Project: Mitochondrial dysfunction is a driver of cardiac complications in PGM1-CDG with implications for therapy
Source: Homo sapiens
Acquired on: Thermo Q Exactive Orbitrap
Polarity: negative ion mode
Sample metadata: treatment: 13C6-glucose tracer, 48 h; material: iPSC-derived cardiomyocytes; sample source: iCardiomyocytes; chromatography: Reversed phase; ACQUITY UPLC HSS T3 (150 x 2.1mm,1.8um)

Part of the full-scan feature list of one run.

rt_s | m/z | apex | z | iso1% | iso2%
421 | 247.971 | 1.6e6 | - | - | -
421 | 236.015 | 8.2e5 | - | - | -
421 | 236.971 | 1.1e7 | - | - | -
421 | 212.075 | 7.8e6 | - | - | -
421 | 248.969 | 2.3e6 | - | - | -
421 | 214.033 | 2.1e6 | - | - | -
421 | 174.955 | 7.6e5 | - | - | -
421 | 221.945 | 7.4e5 | - | - | -
421 | 249.966 | 6.4e5 | - | - | -
424 | 115.921 | 3.7e6 | - | - | -
427 | 146.046 | 8.3e6 | - | - | -
427 | 212.075 | 7.4e6 | - | - | -
427 | 117.929 | 2.4e6 | - | - | -
429 | 115.921 | 4.2e6 | - | - | -
432 | 280.176 | 7.1e5 | - | - | -
433 | 212.075 | 7.7e6 | - | - | -
433 | 146.046 | 7.1e6 | - | - | -
433 | 177.968 | 1.6e6 | - | - | -
433 | 333.058 | 4.6e5 | - | - | -
433 | 132.030 | 1.2e7 | - | - | -
434 | 115.921 | 4.3e6 | - | - | -
434 | 221.958 | 2.3e6 | 1 | 7 | -
434 | 220.960 | 1.3e6 | - | - | -
437 | 119.035 | 6.2e6 | - | - | -
440 | 146.046 | 6.1e6 | - | - | -
440 | 119.035 | 5.4e6 | - | - | -
440 | 353.942 | 6.3e5 | - | - | -
440 | 140.986 | 6.3e5 | - | - | -
440 | 132.067 | 4.8e5 | - | - | -
440 | 176.093 | 4.6e5 | - | - | -
441 | 155.002 | 7.8e6 | - | - | -
441 | 96.970 | 7.6e6 | - | - | -
442 | 302.963 | 1.0e6 | - | - | -
442 | 98.061 | 5.2e5 | - | - | -
442 | 202.987 | 4.7e5 | - | - | -
449 | 115.921 | 5.7e6 | - | - | -
449 | 316.121 | 4.7e5 | - | - | -
451 | 127.001 | 4.1e6 | - | - | -
451 | 184.896 | 6.0e5 | - | - | -
452 | 303.960 | 1.5e6 | - | - | -
455 | 271.940 | 4.1e6 | - | - | -
461 | 140.108 | 2.3e6 | - | - | -
462 | 96.970 | 9.5e6 | - | - | -
462 | 270.942 | 8.6e5 | - | - | -
462 | 354.176 | 5.1e5 | - | - | -
462 | 240.968 | 5.0e5 | - | - | -
464 | 119.035 | 6.3e6 | - | - | -
464 | 306.192 | 5.4e5 | - | - | -
466 | 273.038 | 5.0e6 | - | - | -
466 | 89.926 | 5.0e5 | - | - | -
467 | 209.004 | 4.8e5 | - | - | -
469 | 236.971 | 1.4e7 | - | - | -
469 | 96.970 | 1.0e7 | - | - | -
469 | 147.020 | 1.0e6 | - | - | -
470 | 118.030 | 6.5e5 | - | - | -
473 | 425.080 | 1.7e6 | - | - | -
474 | 547.121 | 1.0e6 | 1 | 21 | -
475 | 236.971 | 1.3e7 | - | - | -
476 | 115.921 | 7.5e6 | - | - | -
477 | 234.134 | 4.9e5 | - | - | -
479 | 236.971 | 1.3e7 | - | - | -
479 | 322.186 | 2.2e6 | 1 | 17 | -
479 | 262.166 | 1.6e6 | 1 | 14 | -
479 | 85.030 | 5.8e5 | - | - | -
480 | 72.993 | 4.6e5 | - | - | -
480 | 154.087 | 8.2e5 | - | - | -
480 | 238.870 | 5.7e5 | - | - | -
480 | 130.087 | 5.2e5 | - | - | -
481 | 165.040 | 9.3e5 | - | - | -
481 | 318.979 | 6.1e5 | - | - | -
481 | 401.130 | 5.8e5 | - | - | -
482 | 290.953 | 1.0e6 | - | - | -
484 | 355.931 | 4.8e5 | - | - | -
485 | 445.053 | 3.0e6 | 1 | 11 | -
485 | 240.871 | 7.8e5 | - | - | -
485 | 240.121 | 7.0e5 | - | - | -
485 | 236.971 | 1.3e7 | - | - | -
485 | 335.078 | 6.8e5 | - | - | -
485 | 156.001 | 6.1e5 | - | - | -
487 | 92.035 | 4.6e5 | - | - | -
487 | 300.127 | 2.1e6 | - | - | -
487 | 305.022 | 7.3e5 | - | - | -
488 | 236.971 | 1.3e7 | - | - | -
488 | 317.976 | 7.2e6 | - | - | -
488 | 158.119 | 6.8e6 | 1 | 9 | -
488 | 218.140 | 2.3e6 | - | - | -
488 | 318.973 | 2.0e6 | - | - | -
488 | 207.952 | 8.3e5 | - | - | -
488 | 219.979 | 6.3e5 | - | - | -
488 | 171.028 | 5.9e5 | - | - | -
488 | 334.080 | 5.0e5 | - | - | -
489 | 87.009 | 3.3e6 | - | - | -
489 | 238.969 | 2.0e6 | - | - | -
489 | 142.020 | 1.7e6 | - | - | -
489 | 172.958 | 9.8e5 | - | - | -
489 | 162.893 | 9.3e5 | - | - | -
489 | 222.015 | 7.1e5 | - | - | -
490 | 96.970 | 1.3e7 | - | - | -
490 | 155.002 | 1.1e7 | 1 | 2 | -
490 | 122.025 | 3.3e6 | - | - | -
